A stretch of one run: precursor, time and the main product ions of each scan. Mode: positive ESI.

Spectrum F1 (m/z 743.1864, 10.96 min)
738.5026:45 737.4998:88 681.4795:23 680.4678:47 679.4622:46 641.4429:35 621.4178:71 563.3831:100 554.3694:48 525.8522:53 525.3457:30 505.3378:91 503.3105:49 467.8088:29 467.2982:26 447.2927:45 438.2878:40 409.7666:23 409.2701:28 389.2523:23 380.2443:42 371.2404:36 313.2000:26 291.2181:23 273.2094:38 233.1739:32 175.1315:44 119.0973:23

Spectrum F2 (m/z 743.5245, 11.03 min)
738.5023:40 737.4999:95 680.4623:31 679.4552:67 662.4474:21 622.4236:38 621.4147:70 612.4142:29 583.3923:41 563.3738:46 554.3740:38 506.3369:34 505.3327:100 496.3251:25 467.8113:31 467.3067:71 448.2968:31 447.2933:65 438.2902:61 409.2663:52 389.2507:79 331.2146:29 291.2123:27 233.1741:27 175.1333:56 157.1212:29 117.0919:48 115.0749:31

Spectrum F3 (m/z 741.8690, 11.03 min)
737.5043:100 680.4537:32 679.4582:59 622.4221:22 621.4232:63 603.4082:23 583.3865:25 563.3783:82 561.3650:24 554.3705:35 525.8522:24 525.3495:50 506.3381:25 505.3310:95 496.8211:33 496.3288:44 467.3114:41 447.2905:77 438.7869:24 438.2914:34 429.2821:23 409.7744:24 389.2499:55 313.1976:26 291.2148:24 233.1729:38 175.1324:58 117.0933:30

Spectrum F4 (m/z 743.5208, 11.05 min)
738.5026:51 737.4957:64 680.4583:37 679.4542:77 621.4170:81 583.3900:30 564.3806:25 563.3761:63 555.3801:26 525.3515:29 505.3325:93 496.8315:28 496.3319:34 467.3074:38 448.2946:28 447.2914:100 438.7872:32 438.2827:40 389.2540:70 351.2192:25 331.2104:26 313.1958:26 233.1734:25 186.1231:36 175.1326:45 157.1212:25 117.0922:36 115.0762:29

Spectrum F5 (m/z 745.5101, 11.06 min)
745.5086:100 738.4952:16 737.5034:36 680.4604:10 679.4708:17 622.4171:9 621.4232:20 612.4134:12 563.3655:19 554.8749:10 554.3680:21 525.3471:24 506.3350:10 505.3285:18 496.8279:16 496.3306:12 467.8067:11 467.3062:24 448.2988:15 447.2911:36 438.7852:14 438.2891:21 409.2668:18 389.2536:31 380.2443:11 371.2399:15 313.1973:12 233.1736:11

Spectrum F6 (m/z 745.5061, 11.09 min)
745.5091:100 738.5067:7 737.5032:28 680.4649:7 679.4623:9 641.9346:8 622.4128:9 621.4138:22 563.3850:17 554.3752:11 525.8487:7 525.3480:16 505.3328:26 496.3281:12 467.8144:8 467.3121:13 447.2915:18 438.7895:8 438.2861:12 409.7697:10 409.2701:7 390.2538:7 389.2519:24 380.2453:10 371.2432:8 233.1741:7 175.1299:9 117.0885:11

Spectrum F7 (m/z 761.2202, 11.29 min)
739.5121:24 737.5009:84 680.4683:38 679.4572:82 621.4133:49 583.3857:31 564.3832:26 563.3746:52 554.8694:25 554.3719:36 525.3583:43 506.3357:20 505.3346:67 503.3241:21 496.3303:47 467.3078:32 448.2976:21 447.2908:100 409.2654:40 389.2523:32 371.2345:21 322.2032:26 313.1984:43 233.1732:42 175.1336:78 157.1233:23 117.0918:47 115.0752:23

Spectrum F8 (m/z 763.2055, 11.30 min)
738.4995:33 737.4962:95 680.4693:33 679.4656:100 621.4181:71 583.3892:26 563.3745:50 554.8663:28 554.3629:34 545.3606:33 525.3458:38 505.3427:64 496.3269:34 487.3222:29 467.8073:25 467.3106:45 448.2924:24 447.2917:92 438.2847:40 409.2695:53 389.2510:82 371.2383:29 331.2110:25 313.1989:33 233.1754:35 186.1234:33 175.1339:47 117.0903:39

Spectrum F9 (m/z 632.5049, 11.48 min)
632.4982:100 617.4783:12 616.4678:19 614.5033:5 376.7538:6 366.2003:6 353.1932:6 349.1826:8 338.1725:11 324.1545:7 322.1498:8 312.2835:7 308.1629:5 298.9850:7 251.0858:6 226.9483:6 217.1454:5 202.1295:16 175.0333:8 151.0746:6 146.0595:7 104.0060:6

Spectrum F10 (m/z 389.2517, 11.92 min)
389.2494:100 387.2758:15 387.2315:16 361.2178:4 334.1517:5 328.9981:4 202.0828:6 162.0534:6 144.0015:5 132.9873:6

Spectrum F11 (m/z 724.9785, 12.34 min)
724.9761:2 713.9473:10 712.9641:2 711.9534:9 704.9664:6 703.9591:40 702.9645:19 701.9632:100 685.9545:7 683.9480:21 681.9515:6 663.9607:4 639.9384:2 637.9540:4 622.0209:3 603.0258:2 602.0223:6 582.0089:8 560.9907:3 540.0029:2 129.1038:2

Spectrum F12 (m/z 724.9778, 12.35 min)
724.9758:5 713.9565:5 712.9583:3 711.9572:15 704.9673:6 703.9574:56 702.9578:16 701.9601:100 685.9463:9 684.9413:4 683.9539:28 681.9550:14 663.9614:3 661.9487:2 639.9338:2 637.9583:3 622.0217:6 619.9379:3 617.9356:3 602.0261:6 582.0153:10 540.0088:4 518.0007:2 226.9723:2 183.1063:2

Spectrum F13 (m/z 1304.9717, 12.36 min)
1304.9650:23 713.9562:5 711.9584:11 704.9659:7 703.9612:52 702.9654:14 701.9607:100 685.9487:6 683.9516:23 681.9537:3 622.0328:2 602.0298:2 273.1453:3 246.8666:2 204.0836:2 126.0565:3

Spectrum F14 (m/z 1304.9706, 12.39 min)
1304.9852:15 714.9666:2 713.9521:3 711.9552:14 704.9750:3 703.9589:41 702.9658:12 701.9611:100 685.9526:6 684.9573:3 683.9508:23 681.9560:3 622.0320:2 602.0254:2 195.1113:3

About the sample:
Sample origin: Mus musculus
Acquired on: impact
Sample: material: caecum tissue; method: C18 RP-UHPLC, Bruker Maxis Impact, positive ESI; health: healthy; extract: methanol-water (1:1)
Title: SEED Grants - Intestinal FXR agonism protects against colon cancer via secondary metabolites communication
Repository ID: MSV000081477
